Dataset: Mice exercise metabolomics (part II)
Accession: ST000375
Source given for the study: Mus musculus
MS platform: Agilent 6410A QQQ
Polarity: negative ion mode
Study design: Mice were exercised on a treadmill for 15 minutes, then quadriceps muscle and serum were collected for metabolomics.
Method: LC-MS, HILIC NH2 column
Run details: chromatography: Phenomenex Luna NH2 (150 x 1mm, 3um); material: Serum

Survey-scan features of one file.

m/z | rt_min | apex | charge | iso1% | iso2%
678.799 | 8.58 | 2.5e3 | - | - | -
380.925 | 8.58 | 2.4e3 | - | - | -
638.996 | 8.58 | 2.3e3 | - | - | -
363.983 | 8.58 | 2.0e3 | - | - | -
682.785 | 8.58 | 1.7e3 | - | - | -
348.963 | 8.58 | 1.7e3 | - | - | -
632.716 | 8.58 | 1.6e3 | - | - | -
704.814 | 8.58 | 1.6e3 | - | - | -
906.669 | 8.58 | 1.4e3 | - | - | -
608.986 | 8.59 | 4.8e3 | - | - | -
275.012 | 8.59 | 3.7e3 | - | - | -
644.900 | 8.59 | 2.7e3 | - | - | -
690.906 | 8.59 | 2.4e3 | - | - | -
736.758 | 8.59 | 2.0e3 | - | - | -
445.986 | 8.59 | 1.7e3 | - | - | -
650.841 | 8.59 | 1.7e3 | - | - | -
558.991 | 8.59 | 1.6e3 | - | - | -
430.957 | 8.59 | 1.4e3 | - | - | -
663.041 | 8.59 | 1.4e3 | - | - | -
238.969 | 8.59 | 1.4e3 | - | - | -
818.719 | 8.59 | 1.3e3 | - | - | -
584.943 | 8.61 | 4.6e3 | - | - | -
614.958 | 8.61 | 2.5e3 | - | - | -
700.832 | 8.61 | 2.3e3 | - | - | -
312.985 | 8.61 | 2.1e3 | - | - | -
308.927 | 8.61 | 1.7e3 | - | - | -
778.648 | 8.61 | 1.6e3 | - | - | -
982.996 | 8.61 | 1.5e3 | - | - | -
794.709 | 8.61 | 1.5e3 | - | - | -
473.071 | 8.61 | 1.4e3 | - | - | -
718.713 | 8.61 | 1.4e3 | - | - | -
850.692 | 8.61 | 1.4e3 | - | - | -
129.016 | 8.61 | 1.4e3 | - | - | -
1040.029 | 8.61 | 1.3e3 | - | - | -
556.994 | 8.63 | 3.3e3 | - | - | -
508.914 | 8.63 | 2.4e3 | - | - | -
760.784 | 8.63 | 2.0e3 | - | - | -
354.884 | 8.63 | 1.7e3 | - | - | -
542.930 | 8.63 | 1.6e3 | - | - | -
578.753 | 8.63 | 1.4e3 | - | - | -
788.764 | 8.63 | 1.3e3 | - | - | -
417.035 | 8.64 | 6.5e3 | - | - | -
198.974 | 8.64 | 5.5e3 | - | - | -
193.007 | 8.64 | 4.5e3 | - | - | -
250.967 | 8.64 | 3.2e3 | - | - | -
394.987 | 8.64 | 3.1e3 | - | - | -
610.980 | 8.64 | 2.3e3 | - | - | -
600.804 | 8.64 | 2.0e3 | - | - | -
624.822 | 8.64 | 1.8e3 | - | - | -
580.957 | 8.64 | 1.5e3 | - | - | -
449.019 | 8.64 | 1.5e3 | - | - | -
798.673 | 8.64 | 1.4e3 | - | - | -
111.005 | 8.64 | 1.3e3 | - | - | -
452.946 | 8.66 | 2.8e3 | - | - | -
642.902 | 8.66 | 2.5e3 | - | - | -
581.039 | 8.66 | 2.3e3 | - | - | -
676.810 | 8.66 | 2.1e3 | - | - | -
482.885 | 8.66 | 1.8e3 | - | - | -
480.810 | 8.66 | 1.8e3 | - | - | -
720.707 | 8.66 | 1.6e3 | - | - | -
614.868 | 8.66 | 1.5e3 | - | - | -
790.759 | 8.66 | 1.4e3 | - | - | -
422.937 | 8.68 | 6.6e3 | - | - | -
216.049 | 8.68 | 2.8e3 | - | - | -
332.970 | 8.68 | 2.3e3 | - | - | -
602.794 | 8.68 | 2.0e3 | - | - | -
622.848 | 8.68 | 1.9e3 | - | - | -
592.903 | 8.68 | 1.9e3 | - | - | -
742.723 | 8.68 | 1.7e3 | - | - | -
430.964 | 8.68 | 1.6e3 | - | - | -
758.780 | 8.68 | 1.6e3 | - | - | -
616.950 | 8.68 | 1.6e3 | - | - | -
117.975 | 8.68 | 1.5e3 | - | - | -
266.074 | 8.68 | 1.4e3 | - | - | -
504.940 | 8.69 | 4.8e3 | - | - | -
115.021 | 8.69 | 2.2e3 | - | - | -
534.949 | 8.69 | 2.2e3 | - | - | -
540.844 | 8.69 | 2.2e3 | - | - | -
414.975 | 8.69 | 2.0e3 | - | - | -
564.903 | 8.69 | 1.9e3 | - | - | -
686.770 | 8.69 | 1.8e3 | - | - | -
740.740 | 8.69 | 1.8e3 | - | - | -
392.918 | 8.69 | 1.7e3 | - | - | -
564.800 | 8.69 | 1.7e3 | - | - | -
674.908 | 8.69 | 1.6e3 | - | - | -
310.919 | 8.69 | 1.5e3 | - | - | -
770.713 | 8.69 | 1.4e3 | - | - | -
520.790 | 8.69 | 1.4e3 | - | - | -
160.999 | 8.69 | 1.3e3 | - | - | -
474.992 | 8.71 | 4.9e3 | - | - | -
532.951 | 8.71 | 3.5e3 | - | - | -
618.857 | 8.71 | 2.4e3 | - | - | -
566.883 | 8.71 | 2.1e3 | - | - | -
626.817 | 8.71 | 2.0e3 | - | - | -
700.825 | 8.71 | 2.0e3 | - | - | -
594.798 | 8.71 | 1.9e3 | - | - | -
390.928 | 8.71 | 1.8e3 | - | - | -
424.964 | 8.71 | 1.8e3 | - | - | -
496.814 | 8.71 | 1.5e3 | - | - | -
800.679 | 8.71 | 1.4e3 | - | - | -
502.940 | 8.73 | 6.4e3 | - | - | -
560.899 | 8.73 | 3.8e3 | - | - | -
620.855 | 8.73 | 3.1e3 | - | - | -
426.906 | 8.73 | 2.9e3 | - | - | -
596.789 | 8.73 | 2.5e3 | - | - | -
654.770 | 8.73 | 2.5e3 | - | - | -
590.905 | 8.73 | 2.2e3 | - | - | -
658.753 | 8.73 | 2.0e3 | - | - | -
342.927 | 8.73 | 2.0e3 | - | - | -
738.747 | 8.73 | 1.9e3 | - | - | -
618.775 | 8.73 | 1.8e3 | - | - | -
736.748 | 8.73 | 1.8e3 | - | - | -
416.959 | 8.73 | 1.5e3 | - | - | -
380.815 | 8.73 | 1.4e3 | - | - | -
253.029 | 8.74 | 6.1e3 | - | - | -
562.897 | 8.74 | 3.8e3 | - | - | -
370.944 | 8.74 | 3.5e3 | - | - | -
654.758 | 8.74 | 2.3e3 | - | - | -
656.757 | 8.74 | 2.3e3 | - | - | -
614.954 | 8.74 | 2.2e3 | - | - | -
436.878 | 8.74 | 2.0e3 | - | - | -
476.989 | 8.74 | 2.0e3 | - | - | -
570.756 | 8.74 | 1.6e3 | - | - | -
400.945 | 8.74 | 1.5e3 | - | - | -
252.964 | 8.74 | 1.5e3 | - | - | -
221.011 | 8.76 | 5.6e3 | - | - | -
450.951 | 8.76 | 4.3e3 | - | - | -
378.925 | 8.76 | 3.4e3 | - | - | -
284.882 | 8.76 | 2.0e3 | - | - | -
288.943 | 8.76 | 2.0e3 | - | - | -
228.984 | 8.76 | 1.9e3 | - | - | -
168.963 | 8.76 | 1.9e3 | - | - | -
404.859 | 8.76 | 1.9e3 | - | - | -
262.900 | 8.76 | 1.6e3 | - | - | -
774.642 | 8.76 | 1.5e3 | - | - | -
724.903 | 8.76 | 1.5e3 | - | - | -
445.989 | 8.76 | 1.4e3 | - | - | -
854.628 | 8.76 | 1.4e3 | - | - | -
526.903 | 8.78 | 5.1e3 | - | - | -
560.816 | 8.78 | 3.8e3 | - | - | -
538.767 | 8.78 | 2.8e3 | - | - | -
478.897 | 8.79 | 4.0e3 | - | - | -
680.778 | 8.79 | 1.9e3 | - | - | -
708.794 | 8.79 | 1.8e3 | - | - | -
376.845 | 8.79 | 1.6e3 | - | - | -
520.782 | 8.79 | 1.6e3 | - | - | -
310.988 | 8.81 | 5.9e3 | - | - | -
318.886 | 8.81 | 2.9e3 | - | - | -
510.906 | 8.81 | 2.4e3 | - | - | -
270.975 | 8.81 | 2.1e3 | - | - | -
206.938 | 8.81 | 1.8e3 | - | - | -
318.939 | 8.81 | 1.8e3 | - | - | -
480.813 | 8.81 | 1.8e3 | - | - | -
760.816 | 8.81 | 1.6e3 | - | - | -
518.880 | 8.81 | 1.4e3 | - | - | -
836.599 | 8.81 | 1.3e3 | - | - | -
147.986 | 8.83 | 2.8e3 | - | - | -
620.771 | 8.83 | 2.7e3 | - | - | -
632.722 | 8.83 | 2.5e3 | - | - | -
644.805 | 8.83 | 2.2e3 | - | - | -
226.923 | 8.83 | 2.1e3 | - | - | -
542.833 | 8.83 | 2.1e3 | - | - | -
400.886 | 8.83 | 2.0e3 | - | - | -
258.992 | 8.83 | 1.8e3 | - | - | -
368.877 | 8.83 | 1.7e3 | - | - | -
117.976 | 8.83 | 1.6e3 | - | - | -
374.904 | 8.83 | 1.5e3 | - | - | -
460.834 | 8.83 | 1.5e3 | - | - | -
514.727 | 8.83 | 1.5e3 | - | - | -
478.812 | 8.83 | 1.4e3 | - | - | -
117.069 | 8.83 | 1.4e3 | - | - | -
752.626 | 8.83 | 1.3e3 | - | - | -
480.897 | 8.84 | 4.6e3 | - | - | -
514.807 | 8.84 | 2.8e3 | - | - | -
454.853 | 8.84 | 2.7e3 | - | - | -
550.639 | 8.84 | 2.3e3 | - | - | -
204.942 | 8.84 | 2.2e3 | - | - | -
544.823 | 8.84 | 2.1e3 | - | - | -
594.812 | 8.84 | 2.0e3 | - | - | -
634.714 | 8.84 | 2.0e3 | - | - | -
482.891 | 8.84 | 1.8e3 | - | - | -
712.716 | 8.84 | 1.7e3 | - | - | -
330.753 | 8.84 | 1.6e3 | - | - | -
228.920 | 8.84 | 1.6e3 | - | - | -
610.689 | 8.84 | 1.6e3 | - | - | -
414.841 | 8.84 | 1.5e3 | - | - | -
982.996 | 8.84 | 1.4e3 | - | - | -
482.947 | 8.84 | 1.3e3 | - | - | -
348.897 | 8.84 | 1.3e3 | - | - | -
368.948 | 8.86 | 5.2e3 | - | - | -
344.903 | 8.86 | 3.7e3 | - | - | -
536.855 | 8.86 | 3.1e3 | - | - | -
630.723 | 8.86 | 2.6e3 | - | - | -
436.873 | 8.86 | 1.9e3 | - | - | -
402.864 | 8.86 | 1.7e3 | - | - | -
692.664 | 8.86 | 1.6e3 | - | - | -
380.816 | 8.86 | 1.5e3 | - | - | -
258.930 | 8.88 | 3.9e3 | - | - | -
562.811 | 8.88 | 3.2e3 | - | - | -
532.871 | 8.88 | 2.5e3 | - | - | -
